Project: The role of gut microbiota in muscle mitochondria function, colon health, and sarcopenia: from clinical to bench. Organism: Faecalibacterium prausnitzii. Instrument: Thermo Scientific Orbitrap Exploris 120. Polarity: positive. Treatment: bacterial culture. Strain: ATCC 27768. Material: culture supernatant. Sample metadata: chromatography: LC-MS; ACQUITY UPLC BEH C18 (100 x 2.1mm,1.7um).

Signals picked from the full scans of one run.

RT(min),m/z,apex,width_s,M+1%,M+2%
4.52,413.8,8.7e5,5,15,-
4.52,352.1,5.7e5,3,-,-
4.52,429.7,5.4e5,4,18,-
4.52,657.3,2.9e5,3,-,-
4.52,430.2,2.6e5,4,-,-
4.52,632.9,2.5e5,3,-,-
4.52,838.4,2.5e5,7,-,-
4.52,629.1,2.4e5,3,-,-
4.52,683.3,2.4e5,4,-,-
4.53,847.3,1.3e6,3,38,-
4.53,438.7,1.2e6,4,17,-
4.53,777.9,7.4e5,3,-,-
4.53,752.9,5.4e5,3,-,-
4.53,565.8,4.4e5,3,-,-
4.53,396.2,4.3e5,5,-,-
4.53,829.3,2.3e5,5,-,-
4.53,631.3,2.2e5,3,-,-
4.54,770.3,8.6e5,4,31,-
4.54,523.8,6.7e5,4,-,-
4.54,565.3,6.0e5,3,-,-
4.54,624.3,5.9e5,5,30,-
4.54,939.4,5.1e5,3,44,14
4.54,737.2,4.6e5,3,-,-
4.54,1090.4,4.2e5,3,-,-
4.54,288.2,3.7e5,6,-,-
4.54,669.1,3.5e5,4,-,-
4.54,476.2,3.3e5,5,-,-
4.54,687.3,3.3e5,5,-,-
4.54,868.3,3.2e5,3,31,-
4.54,226.2,2.5e5,5,-,-
4.55,542.2,1.8e6,3,20,-
4.55,507.2,1.4e6,3,-,-
4.55,493.2,1.4e6,3,22,11
4.55,406.1,1.3e6,3,-,-
4.55,622.2,1.0e6,3,33,-
4.55,573.3,1.0e6,3,21,-
4.55,975.3,8.9e5,3,-,-
4.55,508.7,7.5e5,3,-,-
4.55,524.2,3.5e5,6,-,-
4.55,331.2,2.1e5,3,-,-
4.55,546.3,2.0e5,8,-,-
4.56,476.7,9.7e5,3,-,-
4.56,424.1,8.6e5,5,-,-
4.56,290.1,7.7e5,3,-,-
4.56,477.2,3.8e5,5,-,-
4.56,591.8,3.3e5,3,-,-
4.56,644.2,3.3e5,3,-,-
4.56,307.2,3.2e5,3,-,-
4.56,301.2,2.9e5,7,-,-
4.56,392.1,2.7e5,3,-,-
4.56,867.4,2.5e5,2,-,-
4.56,969.9,2.1e5,3,49,-
4.57,711.3,1.4e6,3,29,-
4.57,831.4,6.2e5,3,46,-
4.57,831.9,4.2e5,3,-,-
4.57,952.4,3.6e5,3,40,-
4.57,642.2,3.0e5,3,-,-
4.57,304.2,2.6e5,3,-,-
4.57,494.8,2.6e5,3,-,-
4.57,1104.4,2.4e5,6,-,-
4.57,532.8,2.3e5,5,-,-
4.57,240.2,2.3e5,7,-,-
4.57,759.3,2.0e5,2,-,-
4.59,316.2,2.1e6,8,11,-
4.59,753.3,1.4e6,3,34,-
4.59,635.3,1.1e6,3,28,-
4.59,753.8,1.0e6,3,19,-
4.59,316.7,8.9e5,7,-,-
4.59,591.3,8.2e5,4,-,-
4.59,570.3,6.8e5,3,-,-
4.59,514.7,5.2e5,3,-,-
4.59,978.9,5.0e5,3,43,-
4.59,764.3,4.8e5,4,-,-
4.59,827.3,4.1e5,4,-,-
4.59,710.3,3.8e5,3,-,-
4.59,837.3,3.4e5,3,-,-
4.59,827.8,3.4e5,3,-,-
4.59,669.3,3.4e5,4,-,-
4.59,520.2,3.1e5,3,-,-
4.59,377.2,2.9e5,3,-,-
4.59,187.1,2.1e5,4,-,-
4.59,539.8,1.9e5,4,-,-
4.59,693.3,1.9e5,5,-,-
4.59,671.3,1.9e5,3,-,-
4.60,505.2,2.0e6,3,22,-
4.60,977.4,1.2e6,4,53,-
4.60,489.2,1.1e6,3,-,-
4.60,890.3,1.0e6,3,36,15
4.60,262.1,8.5e5,4,-,-
4.60,527.1,5.3e5,3,38,27
4.60,803.4,5.3e5,3,41,-
4.60,489.7,5.2e5,3,-,-
4.60,479.2,4.7e5,3,-,-
4.60,745.3,4.7e5,4,48,-
4.61,495.8,7.0e5,3,17,-
4.61,805.8,4.9e5,3,48,-
4.61,806.3,3.9e5,3,-,-
4.61,319.2,3.3e5,5,-,-
4.61,805.3,2.7e5,3,-,-
4.61,767.3,2.4e5,5,-,-
